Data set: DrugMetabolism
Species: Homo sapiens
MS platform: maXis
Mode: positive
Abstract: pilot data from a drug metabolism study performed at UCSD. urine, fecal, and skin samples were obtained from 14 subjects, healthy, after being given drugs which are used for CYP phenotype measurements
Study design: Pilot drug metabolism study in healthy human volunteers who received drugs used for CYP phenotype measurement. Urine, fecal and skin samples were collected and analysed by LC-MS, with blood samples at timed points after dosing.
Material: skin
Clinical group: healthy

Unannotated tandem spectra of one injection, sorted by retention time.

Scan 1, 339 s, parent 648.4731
99.077 (15) | 108.082 (39) | 115.072 (14) | 117.087 (100) | 137.102 (36) | 157.118 (16) | 166.129 (24) | 175.132 (82) | 195.147 (15) | 204.153 (34) | 233.173 (48) | 278.990 (39) | 291.215 (22) | 335.057 (14) | 337.104 (35) | 353.064 (12) | 443.351 (17) | 465.190 (22) | 521.246 (14) | 645.402 (15) | 645.490 (33) | 646.460 (11)

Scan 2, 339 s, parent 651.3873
108.082 (59) | 115.072 (23) | 117.087 (97) | 137.105 (50) | 157.119 (18) | 166.127 (39) | 175.131 (100) | 204.153 (42) | 233.174 (64) | 278.991 (74) | 291.218 (18) | 335.049 (26) | 337.105 (27) | 409.127 (26) | 425.308 (13) | 443.354 (16) | 465.192 (25) | 521.248 (20) | 522.269 (14) | 577.326 (21) | 649.396 (18) | 649.440 (35)

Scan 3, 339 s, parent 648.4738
87.040 (9) | 99.075 (19) | 101.089 (8) | 108.081 (44) | 115.071 (10) | 117.087 (65) | 137.104 (39) | 157.121 (8) | 166.127 (28) | 175.132 (100) | 176.137 (11) | 195.147 (8) | 204.153 (46) | 233.176 (52) | 262.196 (16) | 278.991 (14) | 291.216 (22) | 337.102 (22) | 349.261 (8) | 367.278 (7) | 425.311 (11) | 645.482 (22)

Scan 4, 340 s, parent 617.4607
81.026 (1) | 87.039 (1) | 117.088 (1) | 145.099 (1) | 200.119 (1) | 229.142 (1) | 258.162 (1) | 317.170 (1) | 331.949 (1) | 341.193 (1) | 393.971 (1) | 415.975 (1) | 455.985 (1) | 475.997 (1) | 477.992 (3) | 540.007 (8) | 541.005 (1) | 558.013 (2) | 599.429 (1) | 614.467 (2) | 615.429 (3) | 617.461 (100)

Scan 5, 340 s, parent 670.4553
117.086 (3) | 155.100 (2) | 176.136 (2) | 186.121 (4) | 215.017 (2) | 215.131 (2) | 233.031 (2) | 235.150 (2) | 273.188 (2) | 297.162 (2) | 425.341 (3) | 427.378 (2) | 509.365 (2) | 655.549 (2) | 666.439 (2) | 667.382 (8) | 667.459 (9) | 667.514 (20) | 667.898 (2) | 667.973 (2) | 668.515 (16) | 670.456 (100)

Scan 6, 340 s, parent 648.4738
87.038 (8) | 99.075 (18) | 101.091 (15) | 108.082 (55) | 115.072 (20) | 117.088 (93) | 137.104 (71) | 146.107 (10) | 157.121 (18) | 166.126 (41) | 175.132 (100) | 176.132 (7) | 195.148 (23) | 204.152 (51) | 233.174 (68) | 234.175 (7) | 262.195 (25) | 291.217 (22) | 309.230 (8) | 337.103 (16) | 349.258 (11) | 645.483 (22)

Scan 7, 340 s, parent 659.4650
81.025 (22) | 99.076 (20) | 117.088 (92) | 157.099 (19) | 157.120 (16) | 175.131 (54) | 186.122 (100) | 215.144 (68) | 233.174 (24) | 244.167 (53) | 273.187 (53) | 291.221 (16) | 302.211 (16) | 389.251 (31) | 401.219 (26) | 447.292 (32) | 505.332 (24) | 563.365 (19) | 621.406 (16) | 639.459 (18) | 657.481 (33) | 659.473 (27)

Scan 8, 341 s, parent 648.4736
87.038 (20) | 99.076 (22) | 101.092 (21) | 108.082 (72) | 115.071 (25) | 117.087 (96) | 118.090 (11) | 137.105 (74) | 157.120 (27) | 166.126 (30) | 175.131 (100) | 176.137 (11) | 195.146 (14) | 204.152 (50) | 233.174 (55) | 234.179 (9) | 262.195 (22) | 291.219 (16) | 337.105 (16) | 425.309 (10) | 645.480 (20) | 646.471 (14)

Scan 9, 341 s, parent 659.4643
81.026 (33) | 101.092 (20) | 115.072 (19) | 117.087 (59) | 157.102 (25) | 175.132 (51) | 186.121 (100) | 215.144 (65) | 233.176 (28) | 244.165 (41) | 273.186 (23) | 302.208 (19) | 313.198 (22) | 331.227 (22) | 389.251 (28) | 447.296 (37) | 505.332 (21) | 563.370 (20) | 621.413 (18) | 656.477 (20) | 657.489 (47) | 659.458 (20)

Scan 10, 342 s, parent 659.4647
81.026 (35) | 99.077 (25) | 115.073 (29) | 117.088 (73) | 157.102 (34) | 175.132 (32) | 185.114 (25) | 186.124 (100) | 214.136 (22) | 215.144 (50) | 233.172 (26) | 244.166 (51) | 273.186 (47) | 302.208 (24) | 389.253 (30) | 447.289 (23) | 505.333 (19) | 563.375 (24) | 621.415 (13) | 656.483 (13) | 657.489 (65) | 659.463 (25)

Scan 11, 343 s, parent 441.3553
95.080 (1) | 107.082 (1) | 109.097 (1) | 123.114 (1) | 135.113 (2) | 137.128 (1) | 145.099 (1) | 149.130 (1) | 163.143 (1) | 171.116 (1) | 175.149 (1) | 215.177 (1) | 217.193 (1) | 231.176 (1) | 285.188 (1) | 323.302 (1) | 379.337 (1) | 423.355 (2) | 425.337 (2) | 427.362 (1) | 439.347 (3) | 441.355 (100)

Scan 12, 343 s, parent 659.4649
81.027 (31) | 115.071 (35) | 117.089 (64) | 156.094 (25) | 157.103 (42) | 157.122 (20) | 175.129 (36) | 185.114 (59) | 186.123 (73) | 214.136 (37) | 215.144 (67) | 233.174 (29) | 244.167 (40) | 272.180 (25) | 302.206 (26) | 387.233 (19) | 389.257 (34) | 447.295 (37) | 505.336 (23) | 656.440 (19) | 657.488 (100) | 659.472 (69)

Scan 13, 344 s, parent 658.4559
81.026 (54) | 99.076 (46) | 115.071 (95) | 117.086 (47) | 156.091 (43) | 175.133 (48) | 185.116 (100) | 186.121 (50) | 214.137 (89) | 215.145 (49) | 233.172 (63) | 243.160 (35) | 244.163 (25) | 272.178 (25) | 387.237 (38) | 389.258 (30) | 445.276 (51) | 447.288 (27) | 655.445 (89) | 655.929 (60) | 656.430 (51) | 656.474 (44)

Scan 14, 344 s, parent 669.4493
227.127 (27) | 325.203 (4) | 365.156 (7) | 397.222 (20) | 398.231 (8) | 415.235 (18) | 439.361 (4) | 483.368 (18) | 653.463 (19) | 654.465 (8) | 665.430 (6) | 665.511 (5) | 666.397 (10) | 666.438 (19) | 666.498 (28) | 667.375 (13) | 667.470 (27) | 667.504 (38) | 667.618 (4) | 667.791 (7) | 667.893 (4) | 669.447 (100)

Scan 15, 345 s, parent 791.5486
95.081 (3) | 133.082 (4) | 144.077 (3) | 149.092 (3) | 184.068 (5) | 227.203 (4) | 292.195 (3) | 309.280 (4) | 345.229 (3) | 355.280 (3) | 427.376 (3) | 445.370 (3) | 459.324 (7) | 465.375 (3) | 533.368 (3) | 775.518 (4) | 776.535 (3) | 787.515 (7) | 788.505 (5) | 788.547 (6) | 789.568 (60) | 791.546 (100)

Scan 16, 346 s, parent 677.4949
87.040 (17) | 99.076 (11) | 108.082 (33) | 115.074 (15) | 117.087 (100) | 137.102 (39) | 157.118 (12) | 166.126 (27) | 175.131 (77) | 204.155 (21) | 233.174 (67) | 262.193 (21) | 291.214 (14) | 311.296 (45) | 337.100 (14) | 365.133 (49) | 366.136 (13) | 673.483 (10) | 674.423 (20) | 674.475 (29) | 675.448 (27) | 675.486 (22)

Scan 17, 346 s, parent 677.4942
87.039 (21) | 99.076 (26) | 101.091 (21) | 108.083 (70) | 115.071 (20) | 117.088 (100) | 137.104 (74) | 157.120 (22) | 166.126 (31) | 175.131 (98) | 204.152 (67) | 233.175 (76) | 262.196 (28) | 291.217 (39) | 337.106 (17) | 365.133 (36) | 366.141 (17) | 425.312 (22) | 674.418 (21) | 674.489 (56) | 675.446 (44) | 675.495 (40)

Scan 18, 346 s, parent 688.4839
81.026 (28) | 99.076 (23) | 117.088 (100) | 157.102 (18) | 157.115 (17) | 175.129 (58) | 186.123 (85) | 215.145 (50) | 233.178 (24) | 244.166 (81) | 273.185 (29) | 302.212 (21) | 331.230 (15) | 360.249 (22) | 371.243 (19) | 389.252 (38) | 447.290 (39) | 505.334 (19) | 563.377 (22) | 685.445 (44) | 685.504 (35) | 686.483 (40)

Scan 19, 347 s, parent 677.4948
87.040 (22) | 99.076 (21) | 101.092 (13) | 108.081 (74) | 115.072 (23) | 117.087 (83) | 137.104 (59) | 157.119 (13) | 166.126 (41) | 175.132 (100) | 195.148 (21) | 204.153 (44) | 233.174 (65) | 262.196 (22) | 291.217 (29) | 349.262 (9) | 365.135 (14) | 367.272 (9) | 407.295 (9) | 483.356 (9) | 674.493 (12) | 675.446 (15)

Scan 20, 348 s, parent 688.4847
81.026 (17) | 99.076 (18) | 117.087 (84) | 157.102 (35) | 175.131 (50) | 186.122 (100) | 215.145 (47) | 233.176 (40) | 235.163 (18) | 244.165 (60) | 273.187 (43) | 291.212 (14) | 302.209 (20) | 331.226 (16) | 389.246 (20) | 447.297 (38) | 505.341 (24) | 621.416 (24) | 685.493 (45) | 686.450 (53) | 686.952 (24) | 688.480 (24)

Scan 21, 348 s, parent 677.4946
87.040 (13) | 99.077 (19) | 101.093 (12) | 108.082 (77) | 115.071 (27) | 117.087 (82) | 137.104 (69) | 157.121 (10) | 166.126 (30) | 175.130 (100) | 176.136 (9) | 195.149 (15) | 204.153 (60) | 233.174 (75) | 234.178 (9) | 262.196 (28) | 291.215 (23) | 337.105 (9) | 365.134 (11) | 674.487 (15) | 675.486 (9) | 677.488 (10)

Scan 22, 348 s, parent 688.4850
81.025 (20) | 99.076 (15) | 117.087 (48) | 157.102 (25) | 175.133 (34) | 186.123 (83) | 215.144 (60) | 233.174 (25) | 244.167 (46) | 273.187 (47) | 291.218 (14) | 302.206 (17) | 331.213 (15) | 389.251 (22) | 447.291 (29) | 505.337 (19) | 563.376 (18) | 621.418 (15) | 685.486 (16) | 686.450 (100) | 686.955 (80) | 688.487 (17)

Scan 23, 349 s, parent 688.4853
81.026 (15) | 99.076 (13) | 115.071 (14) | 117.087 (41) | 157.101 (19) | 175.130 (36) | 185.115 (18) | 186.123 (64) | 215.143 (52) | 233.175 (16) | 244.165 (42) | 273.187 (22) | 291.218 (13) | 302.208 (16) | 302.708 (13) | 389.254 (18) | 447.293 (14) | 505.338 (17) | 563.375 (13) | 686.449 (100) | 686.951 (62) | 688.486 (13)

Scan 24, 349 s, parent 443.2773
83.082 (1) | 89.054 (2) | 111.112 (2) | 121.098 (2) | 159.116 (4) | 163.146 (2) | 175.152 (2) | 191.182 (3) | 193.157 (2) | 235.240 (1) | 287.242 (3) | 367.340 (2) | 381.353 (3) | 389.175 (1) | 423.324 (2) | 423.364 (2) | 425.364 (2) | 427.349 (2) | 440.339 (2) | 440.383 (3) | 441.373 (100) | 443.278 (91)

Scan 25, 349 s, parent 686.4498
99.076 (16) | 101.092 (17) | 115.073 (18) | 117.087 (55) | 157.104 (25) | 175.133 (24) | 185.116 (23) | 186.122 (76) | 215.144 (45) | 233.175 (23) | 244.166 (36) | 273.184 (30) | 295.010 (18) | 302.210 (24) | 313.018 (15) | 389.252 (43) | 447.290 (29) | 505.333 (33) | 563.380 (20) | 679.458 (24) | 684.467 (15) | 686.452 (100)

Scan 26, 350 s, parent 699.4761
81.027 (1) | 117.087 (2) | 133.085 (2) | 167.107 (1) | 175.131 (2) | 179.142 (1) | 186.122 (2) | 215.150 (1) | 244.163 (1) | 349.175 (1) | 389.250 (1) | 402.234 (1) | 425.162 (1) | 447.285 (1) | 447.328 (1) | 696.417 (4) | 696.461 (3) | 696.547 (2) | 696.935 (1) | 697.002 (2) | 697.466 (6) | 699.478 (100)

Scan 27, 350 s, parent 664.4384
87.038 (2) | 108.084 (6) | 117.085 (4) | 175.129 (3) | 177.104 (2) | 189.126 (4) | 221.136 (2) | 227.133 (3) | 323.083 (5) | 351.245 (2) | 383.254 (2) | 387.245 (2) | 401.284 (6) | 402.298 (3) | 509.387 (2) | 647.459 (2) | 661.425 (8) | 661.462 (8) | 661.955 (7) | 662.456 (14) | 662.508 (5) | 664.437 (100)

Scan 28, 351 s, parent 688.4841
81.027 (36) | 101.092 (29) | 115.071 (79) | 117.088 (82) | 175.132 (52) | 185.116 (98) | 186.122 (100) | 214.137 (44) | 215.145 (61) | 233.176 (31) | 243.157 (46) | 244.164 (46) | 255.158 (28) | 273.187 (36) | 389.252 (32) | 445.276 (28) | 563.371 (34) | 679.458 (34) | 685.502 (53) | 686.451 (47) | 686.957 (32) | 688.487 (36)

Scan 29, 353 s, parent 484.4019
81.064 (5) | 107.085 (6) | 109.093 (4) | 123.113 (4) | 179.106 (4) | 181.114 (5) | 283.171 (4) | 350.312 (8) | 368.320 (5) | 431.435 (5) | 446.372 (4) | 463.353 (4) | 463.381 (5) | 464.374 (5) | 465.383 (4) | 466.392 (64) | 467.392 (29) | 468.396 (6) | 481.341 (6) | 481.390 (9) | 482.380 (7) | 484.400 (100)

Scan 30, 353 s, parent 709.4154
99.075 (2) | 108.083 (4) | 117.088 (12) | 137.103 (6) | 157.124 (2) | 166.126 (4) | 175.131 (12) | 204.153 (3) | 224.170 (2) | 233.175 (9) | 262.190 (4) | 291.217 (2) | 323.086 (3) | 365.135 (6) | 367.117 (2) | 445.316 (5) | 576.304 (3) | 653.351 (3) | 706.488 (6) | 707.399 (46) | 707.490 (21) | 709.415 (100)
